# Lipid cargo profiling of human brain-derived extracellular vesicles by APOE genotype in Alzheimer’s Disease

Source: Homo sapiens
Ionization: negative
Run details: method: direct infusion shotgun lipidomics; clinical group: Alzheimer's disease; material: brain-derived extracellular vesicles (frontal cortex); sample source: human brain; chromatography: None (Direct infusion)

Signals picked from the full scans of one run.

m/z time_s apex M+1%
879.608 2 4.2e5 -
808.668 2 2.5e5 58
791.542 2 2.4e5 -
644.503 2 2.0e5 -
831.526 2 1.9e5 -
812.662 2 1.9e5 -
825.667 2 1.7e5 -
746.512 2 1.5e5 -
975.924 2 1.2e5 -
854.522 2 1.2e5 -
742.499 2 1.1e5 -
852.695 2 1.0e5 -
878.522 2 9.0e4 -
792.556 3 2.2e5 -
916.620 3 1.4e5 -
716.524 3 3.6e5 55
857.542 3 3.5e5 33
876.589 3 1.5e5 -
814.525 3 1.3e5 -
798.646 3 1.1e5 -
758.571 3 1.0e5 -
639.513 3 9.9e4 -
856.645 3 9.7e4 -
700.529 4 9.0e5 -
744.557 4 3.9e5 -
779.580 4 2.0e5 -
729.564 4 2.0e5 -
826.490 4 1.2e5 -
828.507 4 1.2e5 -
891.930 4 1.2e5 -
958.923 4 1.1e5 -
740.524 4 1.1e5 -
754.577 4 2.2e5 -
576.955 4 1.9e5 -
584.952 4 1.8e5 -
852.506 4 1.8e5 -
925.927 4 1.6e5 -
866.660 4 1.4e5 -
828.564 4 1.4e5 -
820.518 4 1.3e5 -
711.627 4 1.2e5 -
634.949 4 1.0e5 -
601.461 4 9.0e4 -
752.561 5 1.8e5 -
762.507 5 1.4e5 -
671.466 5 1.2e5 -
833.649 5 1.2e5 -
893.623 6 1.1e6 -
848.639 6 9.9e5 -
858.660 6 7.8e5 -
806.549 6 6.9e5 58
742.540 6 4.4e5 -
768.569 6 4.1e5 -
701.532 6 4.1e5 -
824.575 6 3.9e5 -
862.610 6 3.5e5 72
827.561 6 3.3e5 -
850.637 6 3.1e5 -
786.567 6 2.5e5 -
875.678 6 2.0e5 -
745.559 6 2.0e5 -
860.595 6 1.9e5 -
843.632 6 1.6e5 -
860.674 6 1.6e5 -
854.936 6 1.2e5 -
781.538 6 1.2e5 -
801.567 6 1.1e5 -
965.562 6 9.8e4 -
943.806 6 9.1e4 -
766.573 6 1.3e6 -
888.669 6 6.3e5 55
762.567 6 5.0e5 47
728.562 6 4.4e5 -
751.549 6 4.0e5 -
749.534 6 3.9e5 -
892.646 6 3.8e5 -
830.523 6 3.7e5 -
861.663 6 3.2e5 -
873.680 6 3.1e5 -
794.602 6 2.2e5 72
919.675 6 1.7e5 -
667.945 6 1.6e5 -
859.628 6 1.3e5 -
681.524 6 1.2e5 -
886.655 6 1.2e5 -
853.580 6 1.0e5 -
920.928 6 1.0e5 -
726.545 7 1.2e6 49
902.606 7 3.3e5 59
594.342 7 9.5e4 -
862.655 7 1.8e6 -
878.605 7 8.2e5 -
874.655 7 6.3e5 65
905.659 7 5.5e5 -
876.671 7 4.8e5 -
768.516 7 1.9e5 -
793.504 7 1.3e5 -
854.521 7 1.2e5 -
830.554 7 1.1e5 -
892.620 8 2.1e6 -
909.551 8 6.4e5 -
834.624 8 5.8e5 57
793.600 8 5.3e5 -
872.676 8 5.1e5 -
846.659 8 3.8e5 -
863.640 8 3.6e5 -
930.636 8 2.4e5 -
842.629 8 2.3e5 -
832.645 8 2.1e5 -
851.639 8 2.0e5 -
794.569 8 1.9e5 -
818.533 8 1.8e5 -
870.556 8 1.4e5 -
886.512 8 1.1e5 -
779.521 8 9.5e4 -
818.550 8 1.4e5 -
925.927 8 1.2e5 -
676.948 8 1.0e5 -
809.939 9 1.2e5 -
823.566 9 1.1e5 -
657.505 9 1.1e5 -
725.477 9 1.0e5 -
684.946 9 9.9e4 -
750.546 9 6.2e5 -
776.561 9 3.2e5 -
743.543 9 2.2e5 -
845.612 9 1.2e5 -
742.333 9 1.1e5 -
900.527 9 1.1e5 -
589.498 9 1.0e5 -
796.562 10 3.0e5 -
798.566 10 1.8e5 -
931.639 10 1.4e5 -
837.625 10 1.3e5 -
890.686 11 1.2e5 -
973.785 13 9.9e4 -
850.524 13 1.4e5 -
793.559 13 1.2e5 -
736.989 13 1.2e5 -
756.592 13 9.2e4 -
778.578 14 3.4e5 -
767.543 14 2.7e5 -
914.586 14 2.2e5 -
752.560 14 1.8e5 -
828.578 14 1.4e5 -
822.534 14 1.3e5 -
880.611 14 1.2e5 -
594.380 14 1.1e5 -
899.531 14 1.0e5 -
660.554 14 9.7e4 -
965.562 14 9.6e4 -
752.534 14 1.1e5 -
843.520 14 9.9e4 -
765.527 15 1.4e5 -
925.927 15 1.1e5 -
992.926 15 1.1e5 -
643.555 16 1.3e5 -
740.524 16 1.1e5 -
780.518 16 9.0e4 -
894.627 16 3.3e5 -
796.518 16 9.7e4 -
850.557 16 9.1e4 -
728.525 17 1.6e5 -
621.947 17 9.3e4 -
874.675 18 1.1e5 -
715.004 18 9.6e4 -
879.671 18 9.1e4 -
767.939 19 1.1e5 -
714.302 20 1.5e5 -
822.537 20 1.2e5 65
739.005 20 1.4e5 -
650.368 21 9.4e4 -
592.363 21 9.9e4 -
763.511 22 1.1e5 -
788.583 22 1.1e5 -
686.604 22 1.1e5 -
699.480 22 9.7e4 -
801.512 22 9.5e4 -
890.685 22 9.1e4 -
930.536 22 9.8e4 -
805.504 25 1.1e5 -
780.518 25 1.0e5 -
878.631 25 9.0e4 -
796.562 26 2.7e5 -
853.580 26 1.1e5 -
830.593 26 1.0e5 -
900.527 26 1.0e5 -
833.649 26 9.6e4 -
852.506 26 9.5e4 -
870.660 26 9.5e4 -
861.597 26 9.1e4 -
779.521 26 9.0e4 -
675.942 26 9.5e4 -
654.560 28 1.8e5 -
898.510 29 1.8e5 -
860.540 29 1.4e5 -
843.632 29 1.3e5 -
867.521 29 1.2e5 -
788.583 29 1.1e5 -
698.587 29 1.1e5 -
